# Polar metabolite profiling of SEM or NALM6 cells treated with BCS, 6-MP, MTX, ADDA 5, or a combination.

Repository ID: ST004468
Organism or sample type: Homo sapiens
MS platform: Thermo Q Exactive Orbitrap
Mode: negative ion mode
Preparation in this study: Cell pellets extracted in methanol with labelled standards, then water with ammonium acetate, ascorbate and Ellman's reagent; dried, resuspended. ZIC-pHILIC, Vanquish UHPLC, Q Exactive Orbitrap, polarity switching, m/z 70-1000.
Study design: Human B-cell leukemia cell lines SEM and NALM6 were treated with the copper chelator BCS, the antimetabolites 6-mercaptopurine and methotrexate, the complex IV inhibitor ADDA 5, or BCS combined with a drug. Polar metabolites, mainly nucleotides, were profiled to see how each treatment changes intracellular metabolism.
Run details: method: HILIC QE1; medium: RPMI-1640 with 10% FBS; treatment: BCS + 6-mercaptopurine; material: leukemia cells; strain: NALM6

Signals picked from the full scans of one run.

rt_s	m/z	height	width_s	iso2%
391	154.015	7.0e6	40	-
391	335.017	7.0e6	3	9
399	135.030	4.2e8	6	-
399	309.064	2.2e7	5	2
404	135.030	6.8e8	5	1
404	163.025	3.5e8	6	1
404	165.040	1.6e8	11	-
404	307.048	1.1e8	3	2
404	103.004	1.1e8	6	-
404	279.053	1.0e8	3	2
404	394.966	7.5e7	3	8
404	335.043	7.3e7	3	2
404	306.052	2.8e7	3	-
404	278.057	2.6e7	3	-
404	257.982	2.6e7	3	8
404	337.059	2.2e7	3	2
404	211.002	2.0e7	11	-
404	334.047	1.8e7	3	-
409	307.048	5.4e7	3	-
409	279.053	4.2e7	4	-
409	306.052	1.3e7	4	-
409	278.057	1.0e7	4	-
409	327.057	9.0e6	3	-
409	249.062	8.0e6	3	-
413	394.966	9.3e7	4	7
413	307.048	8.6e7	4	-
413	335.043	7.4e7	4	2
413	257.982	2.4e7	4	15
413	306.052	2.2e7	4	-
413	309.064	1.2e7	4	-
414	279.053	5.8e7	4	-
414	334.047	2.1e7	4	-
414	306.986	1.7e7	4	8
414	173.009	1.5e7	13	-
414	278.057	1.4e7	4	-
414	337.059	1.3e7	4	3
414	202.036	9.5e6	11	-
414	94.981	9.0e6	19	-
414	211.002	7.3e6	8	-
418	394.965	9.7e7	3	8
418	335.043	6.2e7	3	-
418	279.053	3.4e7	4	10
418	365.993	3.1e7	3	3
418	341.975	2.0e7	4	7
418	306.986	1.8e7	3	9
418	334.047	1.5e7	4	-
418	249.062	1.4e7	3	2
418	309.047	1.3e7	3	2
418	123.999	7.3e6	6	-
418	320.063	7.2e6	4	-
418	181.072	7.1e6	13	-
422	307.048	9.2e6	4	-
423	87.009	8.1e6	10	-
426	257.982	1.5e7	10	-
426	145.008	8.6e6	8	-
428	145.014	1.4e9	6	-
428	197.987	2.8e8	5	4
428	394.966	7.5e7	4	8
428	153.997	6.5e7	5	-
428	115.004	4.8e7	6	-
428	365.993	2.6e7	5	4
428	335.043	2.0e7	5	-
428	291.036	2.0e7	4	2
428	341.975	1.8e7	5	8
428	306.986	1.3e7	4	-
428	363.038	1.1e7	4	3
428	249.062	1.1e7	5	2
428	105.019	1.1e7	32	-
428	161.009	9.0e6	6	-
431	144.007	2.3e7	13	-
433	291.036	2.5e7	3	1
433	341.975	1.6e7	3	9
433	337.042	9.6e6	3	-
436	394.965	5.4e7	3	8
436	153.997	3.1e7	10	-
436	147.018	1.6e7	13	-
436	365.993	1.1e7	3	-
436	306.986	8.6e6	3	8
436	145.008	8.4e6	11	-
436	363.038	8.3e6	3	-
436	391.033	8.2e6	3	-
436	337.042	7.9e6	3	-
441	291.036	1.6e7	6	2
441	180.991	1.1e7	13	-
447	291.036	7.5e6	5	-
451	115.004	4.7e7	6	-
451	145.020	1.1e7	6	-
451	145.019	8.6e6	5	-
452	291.036	9.4e6	5	-
452	145.014	1.5e9	8	1
452	165.041	5.3e8	6	1
452	394.966	7.7e7	4	8
452	339.074	7.2e7	3	2
452	191.020	5.2e7	6	-
452	129.019	5.1e7	6	-
452	365.054	4.3e7	4	2
452	160.992	2.8e7	6	-
452	153.997	2.8e7	14	-
452	226.997	1.8e7	4	-
452	338.078	1.7e7	4	-
452	201.052	1.6e7	11	-
452	142.999	1.5e7	24	6
452	87.009	1.5e7	16	-
452	311.063	1.4e7	4	4
452	364.058	1.1e7	3	-
452	337.042	1.0e7	5	4
452	173.009	7.6e6	8	-
455	339.074	5.1e7	3	-
455	365.054	2.9e7	3	-
455	226.997	1.6e7	3	-
455	338.078	1.2e7	4	-
455	306.986	1.2e7	3	-
455	371.020	1.1e7	3	-
455	265.057	7.4e6	3	-
459	135.030	1.4e7	14	-
460	394.966	7.3e7	4	7
460	339.075	3.1e7	5	-
460	365.054	2.4e7	4	-
460	226.997	1.8e7	4	34
460	168.013	1.6e7	6	-
460	371.020	1.3e7	4	3
460	306.986	1.3e7	4	8
460	161.009	1.2e7	14	-
460	343.042	9.6e6	4	4
460	96.970	9.6e6	14	-
460	265.057	9.0e6	4	-
465	145.062	1.4e7	5	-
468	145.062	5.1e7	8	-
478	124.007	5.7e7	6	-
478	394.965	5.0e7	3	9
478	359.043	2.8e7	3	2
478	367.052	1.8e7	3	5
478	373.039	1.7e7	6	60
478	300.040	1.4e7	4	4
478	306.986	7.5e6	3	-
478	358.047	7.1e6	3	-
479	175.025	3.3e9	8	1
479	115.004	9.7e7	8	-
479	191.020	3.0e7	8	-
479	129.019	1.6e7	6	-
479	142.999	1.2e7	29	-
479	113.025	7.7e6	11	-
481	175.033	1.8e7	10	-
481	175.015	8.1e6	8	-
483	351.057	7.6e7	4	3
486	127.004	1.2e7	10	-
487	174.017	8.5e7	11	-
492	175.025	3.7e9	6	1
492	115.004	1.2e8	6	-
492	87.009	1.9e7	18	-
494	351.058	4.0e7	5	-
494	175.019	3.1e7	5	-
494	394.966	2.8e7	6	-
494	359.043	1.8e7	6	-
494	153.997	1.6e7	5	-
494	373.039	1.4e7	6	-
494	128.035	1.4e7	27	-
499	146.046	2.3e8	13	-
499	351.057	2.8e7	3	-
499	102.056	1.9e7	5	-
499	359.043	1.2e7	3	-
499	175.032	1.2e7	6	-
499	213.982	8.3e6	53	-
502	94.981	7.5e6	16	-
504	147.030	1.4e7	13	-
505	394.966	3.4e7	8	-
505	191.020	3.2e7	14	-
505	129.019	2.5e7	14	-
505	367.052	2.1e7	8	4
505	249.062	1.1e7	8	-
505	277.057	9.3e6	8	-
505	175.033	9.2e6	8	-
505	375.038	8.9e6	8	3
505	182.010	7.7e6	14	-
507	138.020	1.2e7	8	-
516	503.055	6.1e7	6	7
516	304.061	4.2e7	6	4
516	431.077	1.9e7	6	5
516	475.067	1.3e7	9	4
516	506.059	9.9e6	6	6
516	435.079	7.7e6	10	-
518	171.007	1.1e8	8	-
518	197.987	9.2e7	18	5
518	153.997	7.2e7	8	4
520	343.021	1.0e7	8	3
523	174.017	1.1e7	6	-
526	75.009	2.0e7	5	-
526	431.077	1.5e7	5	-
526	304.061	1.4e7	5	5
526	435.079	8.2e6	5	4
527	363.034	8.4e6	6	-
528	394.966	3.8e7	5	9
528	164.057	3.7e7	6	-
528	191.020	3.6e7	6	-
528	339.960	2.2e7	5	9
528	306.986	7.1e6	5	8
539	164.057	3.9e7	6	-
539	394.966	2.9e7	4	-
539	339.960	1.4e7	5	-
544	409.044	3.4e7	6	4
544	391.033	2.5e7	6	3
544	101.024	1.4e7	6	-
544	401.058	1.3e7	6	3
544	427.054	1.3e7	6	4
544	383.047	1.2e7	6	-
544	408.048	8.4e6	6	-
544	419.069	8.0e6	6	3
545	117.019	1.1e7	6	-
545	99.009	1.0e7	8	-
548	115.004	1.1e7	8	-
552	165.041	2.0e7	16	-
552	145.014	1.6e7	32	7
552	135.030	7.1e6	8	-
553	409.044	4.0e7	5	4
553	391.033	2.8e7	5	-
553	427.054	1.8e7	5	4
553	401.058	1.2e7	8	5
553	408.048	1.0e7	5	-
553	390.037	7.3e6	5	-
555	147.030	1.7e8	8	1
555	129.019	1.6e8	8	1
555	191.020	1.3e8	8	2
555	111.009	3.5e7	8	-
555	209.030	2.8e7	8	-
555	101.025	1.8e7	16	-
555	99.009	1.4e7	8	-
555	85.030	1.2e7	8	-
555	383.048	1.2e7	8	-
556	277.944	2.8e7	3	8
556	394.965	2.7e7	3	7
556	368.009	1.9e7	3	-
556	407.028	1.7e7	3	-
556	75.009	1.7e7	6	-
556	127.004	1.3e7	19	-
560	277.944	2.1e7	3	8
560	368.009	1.8e7	8	4
560	425.039	1.5e7	8	-
560	391.033	1.3e7	3	-
563	163.025	5.2e7	13	1
563	207.015	3.9e7	11	-
563	105.019	3.2e7	8	1
563	75.009	2.7e7	6	-
563	153.997	2.4e7	19	-
563	94.981	8.8e6	16	-
565	423.023	3.5e7	5	-
565	394.966	3.1e7	8	-
565	407.028	2.7e7	8	-
565	422.027	9.4e6	5	-
568	129.019	4.7e7	10	-
573	394.966	3.2e7	5	8
573	423.023	1.3e7	4	-
573	407.028	1.3e7	4	-
573	245.972	8.4e6	4	4
573	425.039	8.1e6	4	-
581	133.014	2.5e7	6	-
581	111.009	7.6e6	10	-
582	179.056	2.2e7	11	-
582	393.013	1.2e7	5	2
582	363.002	9.5e6	5	3
582	127.004	7.1e6	8	-
586	393.013	8.2e6	5	-
586	363.002	8.1e6	4	-
587	94.981	1.2e7	6	-
597	423.023	1.2e8	2	3
597	422.027	3.0e7	2	-
597	394.966	1.8e7	3	-
597	393.013	8.9e6	3	-
597	365.084	7.5e6	3	4
607	135.030	2.1e8	8	1
607	207.015	6.6e7	8	2
607	163.025	7.7e6	6	-
607	94.981	7.6e6	6	-
608	423.023	9.9e7	3	3
608	422.027	2.5e7	3	-
614	423.023	7.0e7	2	4
614	422.027	1.6e7	2	-
616	207.015	5.0e7	6	-
616	175.036	1.6e7	6	-
616	105.019	1.3e7	5	-
616	163.025	1.2e7	6	-
616	94.981	1.0e7	6	-
616	132.030	9.5e6	5	-
621	423.023	4.7e7	5	4
621	132.030	1.2e7	6	1
621	394.965	1.2e7	5	6
621	422.027	1.1e7	5	-
623	128.035	8.1e6	13	-
634	118.999	1.7e7	6	-
636	335.007	9.4e6	6	3
642	394.966	2.5e7	5	7
642	425.039	2.2e7	5	-
642	423.023	1.5e7	4	-
644	165.041	9.7e7	7	1
644	153.997	2.2e7	8	5
644	427.054	1.2e7	4	4
644	88.988	7.8e6	5	-
644	128.035	7.7e6	21	-
644	145.014	7.2e6	10	-
644	175.025	7.1e6	8	-
647	209.031	3.8e7	8	1
647	307.012	1.2e7	5	-
647	94.981	8.8e6	7	-
649	220.940	9.4e6	5	-
654	220.940	3.7e7	4	4
654	307.012	2.9e7	4	2
654	148.955	2.2e7	7	-
654	298.917	2.0e7	4	-
654	394.966	1.3e7	3	9
654	304.996	7.1e6	4	-
654	306.016	6.9e6	4	-
660	220.940	1.6e7	3	-
660	307.012	9.2e6	3	-
660	94.981	8.3e6	11	-
660	298.917	7.0e6	3	-
668	220.940	1.3e7	3	3
670	175.025	8.7e6	11	-
670	128.035	6.9e6	23	-
672	394.966	1.7e7	7	9
673	88.988	6.5e7	11	-
673	154.015	3.0e7	11	-
673	198.004	2.0e7	10	-
673	94.981	7.6e6	10	-
688	153.997	3.1e7	8	4
688	154.015	2.5e7	7	-
688	394.966	1.5e7	7	9
698	106.996	7.5e6	7	-
701	153.997	1.2e8	5	5
701	198.004	1.1e7	8	-
701	94.981	7.8e6	5	-
712	153.997	1.4e8	5	5
712	197.987	1.3e8	11	4
712	106.996	3.3e7	5	5
712	394.965	2.4e7	4	7
712	123.999	2.0e7	5	4
712	213.982	1.3e7	7	4
714	198.004	1.4e7	8	-
717	394.965	9.8e6	3	8
722	198.004	1.5e7	5	-
722	394.965	1.2e7	4	9
722	154.014	1.0e7	5	-
731	116.983	2.8e7	15	1
731	197.987	1.6e7	13	4
737	394.966	1.3e7	4	8
737	154.015	1.1e7	12	1
750	394.966	8.6e6	8	9
754	394.966	1.0e7	6	9
754	189.004	7.4e6	13	-
755	198.004	3.2e7	7	1
755	154.015	1.2e7	8	1
762	394.966	9.8e6	4	7
767	198.004	2.6e7	16	1
767	154.015	1.2e7	12	-
767	394.966	8.5e6	5	7
775	394.966	7.8e6	3	7
783	154.015	8.8e6	10	-
786	153.997	7.5e6	13	4
793	304.996	2.4e7	3	-
793	394.966	2.2e7	3	8
793	289.001	7.1e6	3	-
796	198.004	2.0e7	7	1
796	153.997	8.5e6	7	4
796	154.015	8.3e6	7	1
818	198.004	1.4e7	13	1
818	394.966	7.8e6	10	8
824	394.966	1.2e7	6	8
824	154.015	8.2e6	7	-
839	198.004	8.4e6	7	-
839	94.981	7.1e6	5	-
846	198.005	1.2e7	7	-
851	394.966	7.8e6	5	8
875	94.981	7.1e6	7	-
888	94.981	8.1e6	20	-
915	410.961	4.4e7	11	8
915	213.982	1.2e7	23	4
918	128.035	7.0e6	118	-
923	94.981	7.7e6	16	-
952	94.981	8.3e6	13	-
980	94.981	7.7e6	48	-
1014	94.981	7.4e6	8	-
1024	94.981	7.3e6	18	-
